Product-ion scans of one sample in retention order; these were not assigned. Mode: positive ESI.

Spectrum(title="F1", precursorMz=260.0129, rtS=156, mz=np.array([95.061, 98.071, 109.064, 110.072, 111.075, 112.087, 127.098, 153.076, 260.013]), intensity=np.array([14, 10, 7, 100, 6, 5, 5, 5, 35]))

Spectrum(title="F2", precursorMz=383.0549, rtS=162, mz=np.array([95.061, 105.034, 110.072, 111.074, 138.066, 198.975, 199.978, 200.973, 201.977, 381.056, 383.054]), intensity=np.array([22, 6, 100, 6, 19, 52, 6, 58, 5, 21, 36]))

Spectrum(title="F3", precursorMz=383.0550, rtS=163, mz=np.array([95.061, 105.034, 110.072, 111.074, 138.067, 198.975, 199.978, 200.973, 381.056, 383.055]), intensity=np.array([23, 6, 100, 5, 22, 51, 5, 62, 24, 37]))

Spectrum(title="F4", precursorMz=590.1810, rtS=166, mz=np.array([210.975, 212.973, 214.970, 216.968, 256.981, 258.978, 316.054, 317.057, 318.052, 319.055]), intensity=np.array([5, 5, 14, 14, 25, 26, 96, 13, 100, 13]))

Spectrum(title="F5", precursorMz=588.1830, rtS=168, mz=np.array([210.976, 212.973, 214.970, 216.968, 256.981, 258.979, 316.054, 317.057, 318.052, 319.056]), intensity=np.array([5, 5, 15, 14, 28, 26, 100, 14, 92, 11]))

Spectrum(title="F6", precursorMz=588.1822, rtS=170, mz=np.array([210.976, 212.974, 214.970, 216.969, 256.981, 258.979, 316.055, 317.058, 318.052, 319.056]), intensity=np.array([6, 5, 15, 14, 27, 23, 100, 13, 88, 11]))

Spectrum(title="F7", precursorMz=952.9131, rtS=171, mz=np.array([95.061, 112.087, 138.066, 165.077, 292.881, 294.879, 296.876, 474.961, 475.964, 476.959, 477.962, 478.958, 479.960]), intensity=np.array([24, 34, 51, 13, 6, 12, 5, 48, 8, 100, 18, 39, 6]))

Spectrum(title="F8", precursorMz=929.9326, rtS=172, mz=np.array([95.061, 112.087, 138.067, 165.077, 292.881, 294.879, 296.877, 458.948, 474.961, 475.963, 476.959, 477.963, 478.957, 479.959]), intensity=np.array([28, 36, 52, 13, 6, 13, 6, 4, 48, 9, 100, 16, 39, 6]))

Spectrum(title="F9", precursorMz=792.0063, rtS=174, mz=np.array([214.969, 216.969, 256.980, 258.979, 316.054, 317.057, 318.052, 319.055]), intensity=np.array([6, 4, 18, 15, 100, 14, 76, 10]))

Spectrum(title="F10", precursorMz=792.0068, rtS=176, mz=np.array([214.970, 256.980, 258.979, 316.054, 317.058, 318.052, 319.055]), intensity=np.array([4, 16, 14, 100, 12, 77, 12]))

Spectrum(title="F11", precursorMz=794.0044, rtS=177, mz=np.array([214.971, 216.967, 256.981, 258.979, 316.054, 317.058, 318.052, 319.054]), intensity=np.array([5, 5, 17, 18, 83, 14, 100, 12]))

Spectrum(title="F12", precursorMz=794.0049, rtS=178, mz=np.array([216.968, 256.981, 258.979, 316.054, 317.057, 318.052, 319.056]), intensity=np.array([4, 15, 19, 85, 14, 100, 14]))

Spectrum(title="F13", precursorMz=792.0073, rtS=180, mz=np.array([214.970, 256.981, 258.979, 316.054, 317.057, 318.052, 319.056]), intensity=np.array([4, 17, 14, 100, 14, 70, 9]))

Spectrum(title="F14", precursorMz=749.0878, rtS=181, mz=np.array([95.061, 96.064, 112.087, 138.066, 139.070, 142.061, 165.077, 241.109, 242.111, 273.134, 274.137, 275.150, 292.880, 294.879, 296.877, 474.961, 475.963, 476.959, 477.962, 478.957, 479.960]), intensity=np.array([62, 5, 50, 79, 5, 5, 14, 100, 14, 64, 9, 14, 11, 21, 9, 50, 10, 98, 16, 47, 6]))

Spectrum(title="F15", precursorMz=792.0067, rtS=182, mz=np.array([214.970, 256.981, 258.979, 316.054, 317.058, 318.052, 319.056]), intensity=np.array([5, 17, 14, 100, 14, 77, 10]))

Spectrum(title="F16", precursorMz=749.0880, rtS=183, mz=np.array([95.061, 112.087, 138.067, 139.069, 142.062, 165.078, 241.109, 242.112, 273.135, 274.137, 275.151, 292.882, 294.879, 296.877, 474.961, 475.965, 476.960, 477.962, 478.958, 479.961]), intensity=np.array([58, 49, 75, 5, 4, 14, 100, 15, 59, 11, 13, 8, 17, 9, 45, 8, 93, 15, 41, 5]))

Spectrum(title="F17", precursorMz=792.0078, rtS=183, mz=np.array([214.970, 256.981, 258.979, 316.055, 317.058, 318.052, 319.056]), intensity=np.array([5, 17, 15, 100, 16, 88, 10]))

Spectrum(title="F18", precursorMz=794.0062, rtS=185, mz=np.array([214.970, 216.969, 256.981, 258.979, 316.055, 317.058, 318.052, 319.055]), intensity=np.array([5, 5, 18, 21, 83, 13, 100, 13]))

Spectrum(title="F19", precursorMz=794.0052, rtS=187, mz=np.array([214.970, 216.968, 256.981, 258.979, 316.054, 317.057, 318.052, 319.056]), intensity=np.array([5, 5, 17, 20, 87, 14, 100, 14]))

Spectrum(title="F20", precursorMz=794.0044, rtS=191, mz=np.array([214.971, 216.968, 256.980, 258.979, 316.054, 317.057, 318.052, 319.055]), intensity=np.array([4, 5, 18, 18, 80, 15, 100, 14]))

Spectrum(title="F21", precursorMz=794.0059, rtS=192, mz=np.array([214.970, 216.968, 256.981, 258.979, 316.054, 317.057, 318.052, 319.056]), intensity=np.array([5, 4, 18, 19, 86, 14, 100, 14]))

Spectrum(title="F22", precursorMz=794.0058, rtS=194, mz=np.array([214.970, 216.968, 256.981, 258.979, 316.055, 317.058, 318.053, 319.056]), intensity=np.array([4, 4, 17, 20, 83, 15, 100, 14]))

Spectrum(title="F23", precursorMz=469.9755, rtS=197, mz=np.array([95.061, 112.087, 138.066, 165.077, 276.886, 292.881, 456.951]), intensity=np.array([100, 38, 56, 13, 4, 38, 12]))

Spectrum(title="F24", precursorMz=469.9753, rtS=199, mz=np.array([95.061, 112.087, 138.066, 165.077, 276.886, 292.881, 456.951]), intensity=np.array([100, 38, 57, 15, 4, 39, 13]))

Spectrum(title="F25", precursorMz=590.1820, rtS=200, mz=np.array([118.086, 210.976, 212.974, 214.970, 216.969, 256.981, 258.979, 316.055, 317.058, 318.053, 319.056]), intensity=np.array([14, 6, 5, 18, 17, 30, 26, 99, 17, 100, 15]))

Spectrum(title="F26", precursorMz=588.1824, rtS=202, mz=np.array([178.062, 210.976, 212.973, 214.971, 216.968, 238.971, 256.981, 258.979, 316.054, 317.057, 318.052, 319.055]), intensity=np.array([4, 6, 5, 19, 13, 4, 32, 28, 100, 14, 85, 11]))

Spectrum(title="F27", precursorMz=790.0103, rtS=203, mz=np.array([214.970, 256.981, 258.979, 316.055, 317.058, 318.053, 319.056]), intensity=np.array([4, 18, 10, 100, 12, 51, 6]))

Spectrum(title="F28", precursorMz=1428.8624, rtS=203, mz=np.array([474.961, 475.964, 476.959, 477.962, 478.957, 479.961]), intensity=np.array([47, 9, 100, 18, 46, 6]))

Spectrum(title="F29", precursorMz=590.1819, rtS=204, mz=np.array([118.086, 210.975, 212.973, 214.970, 216.968, 256.981, 257.984, 258.979, 316.054, 317.058, 318.052, 319.055]), intensity=np.array([14, 5, 5, 17, 16, 27, 4, 28, 100, 15, 98, 15]))

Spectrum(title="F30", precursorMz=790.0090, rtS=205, mz=np.array([214.970, 256.981, 258.979, 316.054, 317.058, 318.052, 319.056]), intensity=np.array([5, 18, 10, 100, 12, 50, 4]))

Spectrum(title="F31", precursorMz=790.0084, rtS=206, mz=np.array([256.981, 258.979, 316.054, 317.058, 318.053, 319.056]), intensity=np.array([18, 10, 100, 13, 51, 5]))

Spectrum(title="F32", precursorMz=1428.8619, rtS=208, mz=np.array([138.066, 474.961, 475.964, 476.958, 477.962, 478.957, 479.960]), intensity=np.array([4, 46, 9, 100, 17, 44, 7]))

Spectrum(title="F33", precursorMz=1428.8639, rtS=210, mz=np.array([474.960, 475.963, 476.958, 477.961, 478.956, 479.960]), intensity=np.array([49, 9, 100, 17, 46, 6]))

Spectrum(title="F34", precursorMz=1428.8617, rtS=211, mz=np.array([112.087, 474.960, 475.964, 476.958, 477.962, 478.957, 479.959]), intensity=np.array([4, 47, 9, 100, 17, 46, 7]))

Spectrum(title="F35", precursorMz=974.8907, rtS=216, mz=np.array([134.069, 160.048, 401.021, 496.944, 497.945, 498.942, 499.944, 500.940, 501.942]), intensity=np.array([6, 13, 4, 46, 8, 100, 17, 39, 5]))

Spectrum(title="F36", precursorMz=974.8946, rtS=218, mz=np.array([134.069, 160.048, 403.019, 496.943, 497.946, 498.941, 499.944, 500.939, 501.943]), intensity=np.array([8, 12, 4, 48, 9, 100, 15, 44, 7]))

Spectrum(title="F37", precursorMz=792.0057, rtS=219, mz=np.array([214.970, 256.981, 258.979, 316.054, 317.057, 318.052, 319.055]), intensity=np.array([5, 18, 14, 100, 13, 79, 11]))

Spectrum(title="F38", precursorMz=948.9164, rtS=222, mz=np.array([95.061, 112.087, 138.066, 165.077, 292.881, 294.879, 456.951, 458.950, 474.962, 475.965, 476.960, 477.963, 478.958]), intensity=np.array([26, 36, 54, 14, 12, 12, 4, 4, 86, 12, 100, 9, 17]))

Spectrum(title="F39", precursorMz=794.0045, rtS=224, mz=np.array([214.971, 216.968, 256.981, 258.979, 316.055, 317.058, 318.053, 319.056]), intensity=np.array([5, 5, 14, 20, 88, 14, 100, 14]))

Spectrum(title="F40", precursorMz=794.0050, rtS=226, mz=np.array([216.969, 256.981, 258.979, 316.054, 317.058, 318.053, 319.056]), intensity=np.array([5, 16, 21, 88, 15, 100, 15]))

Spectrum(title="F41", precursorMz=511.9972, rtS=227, mz=np.array([70.066, 173.103, 216.109, 294.880, 319.874, 321.872, 509.998, 511.997]), intensity=np.array([20, 15, 10, 9, 11, 5, 47, 100]))

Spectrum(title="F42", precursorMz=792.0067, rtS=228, mz=np.array([214.970, 216.968, 256.981, 258.979, 316.055, 317.058, 318.052, 319.055]), intensity=np.array([5, 4, 20, 15, 100, 13, 76, 10]))

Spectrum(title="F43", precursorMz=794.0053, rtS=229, mz=np.array([214.970, 216.969, 256.980, 258.979, 316.055, 317.058, 318.052, 319.056]), intensity=np.array([4, 5, 17, 18, 83, 13, 100, 14]))

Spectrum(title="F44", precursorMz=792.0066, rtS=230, mz=np.array([214.970, 256.981, 258.979, 316.054, 317.057, 318.053, 319.056]), intensity=np.array([4, 17, 14, 100, 13, 75, 11]))

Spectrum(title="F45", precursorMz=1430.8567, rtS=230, mz=np.array([138.067, 474.961, 475.965, 476.959, 477.962, 478.957, 479.960]), intensity=np.array([5, 35, 8, 100, 19, 55, 9]))

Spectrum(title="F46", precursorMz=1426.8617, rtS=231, mz=np.array([138.066, 474.961, 475.964, 476.959, 477.962, 478.957, 479.961]), intensity=np.array([5, 58, 9, 100, 14, 34, 5]))

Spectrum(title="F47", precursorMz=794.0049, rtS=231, mz=np.array([216.968, 256.981, 258.979, 316.055, 317.058, 318.052, 319.056]), intensity=np.array([6, 16, 18, 89, 15, 100, 15]))

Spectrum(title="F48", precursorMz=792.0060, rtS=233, mz=np.array([214.970, 256.981, 258.979, 316.055, 317.058, 318.053, 319.056]), intensity=np.array([4, 21, 14, 100, 16, 80, 10]))

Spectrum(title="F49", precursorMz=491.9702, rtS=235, mz=np.array([98.071, 109.064, 110.072, 111.075, 153.077, 489.972, 491.971]), intensity=np.array([6, 5, 100, 6, 8, 15, 36]))

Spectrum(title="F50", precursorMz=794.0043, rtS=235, mz=np.array([214.970, 256.981, 258.979, 316.055, 317.059, 318.053, 319.057]), intensity=np.array([5, 17, 19, 85, 14, 100, 14]))

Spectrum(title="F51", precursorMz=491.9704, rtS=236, mz=np.array([98.071, 109.064, 110.072, 111.075, 153.078, 489.972, 491.971]), intensity=np.array([6, 5, 100, 5, 9, 11, 28]))

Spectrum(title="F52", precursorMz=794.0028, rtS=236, mz=np.array([216.968, 256.981, 258.979, 316.054, 317.058, 318.052, 319.055]), intensity=np.array([5, 15, 18, 82, 13, 100, 14]))

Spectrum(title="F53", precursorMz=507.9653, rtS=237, mz=np.array([70.067, 99.056, 101.071, 169.072, 173.103, 216.110, 292.881, 294.878, 317.876, 319.874]), intensity=np.array([71, 32, 37, 100, 76, 36, 59, 36, 64, 27]))

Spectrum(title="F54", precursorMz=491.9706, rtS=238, mz=np.array([98.071, 109.064, 110.072, 111.075, 153.077, 489.972, 491.971]), intensity=np.array([6, 5, 100, 5, 8, 12, 28]))

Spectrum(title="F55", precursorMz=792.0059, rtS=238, mz=np.array([214.970, 216.969, 256.981, 258.979, 316.055, 317.059, 318.053, 319.056, 351.974]), intensity=np.array([4, 5, 19, 17, 100, 11, 83, 8, 5]))

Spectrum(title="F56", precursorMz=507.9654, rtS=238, mz=np.array([70.066, 99.055, 101.071, 169.072, 173.103, 216.109, 292.880, 294.879, 317.876]), intensity=np.array([66, 28, 26, 100, 63, 39, 58, 34, 65]))

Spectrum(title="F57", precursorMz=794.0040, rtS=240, mz=np.array([214.970, 216.968, 256.981, 258.979, 316.054, 317.057, 318.053, 319.056]), intensity=np.array([4, 5, 13, 20, 84, 13, 100, 15]))

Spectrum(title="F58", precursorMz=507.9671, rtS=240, mz=np.array([70.066, 113.071, 169.072, 173.103, 216.110, 292.880, 294.880, 317.876, 319.874]), intensity=np.array([64, 28, 100, 59, 35, 54, 34, 63, 29]))

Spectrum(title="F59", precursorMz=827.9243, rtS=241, mz=np.array([292.899, 349.975, 350.979, 351.973, 352.976, 353.971, 354.974]), intensity=np.array([7, 43, 6, 100, 11, 40, 5]))

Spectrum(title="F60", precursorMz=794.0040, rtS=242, mz=np.array([214.970, 256.981, 258.979, 316.054, 317.058, 318.053, 319.055]), intensity=np.array([5, 16, 20, 86, 14, 100, 12]))

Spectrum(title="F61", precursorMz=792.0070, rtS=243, mz=np.array([256.981, 258.979, 316.054, 317.058, 318.052, 319.055, 351.973]), intensity=np.array([19, 16, 100, 14, 78, 10, 7]))

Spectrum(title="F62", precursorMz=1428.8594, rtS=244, mz=np.array([474.961, 475.963, 476.959, 477.962, 478.957, 479.959]), intensity=np.array([46, 9, 100, 17, 43, 7]))

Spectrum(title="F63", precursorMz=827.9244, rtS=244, mz=np.array([292.899, 349.975, 350.978, 351.972, 352.976, 353.970, 354.974]), intensity=np.array([5, 40, 6, 100, 12, 38, 4]))

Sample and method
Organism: Verongula (sponge)
Sample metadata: setting: Florida Keys; material: frozen sponge tissue; extract: dichloromethane-methanol (1:1); method: C18 reversed phase, positive ESI, Bruker ImpactII Qq-TOF
Dataset: Mass spec data for marine sponges of disparate phylogeny
Tags: Marine sponge, Natural products
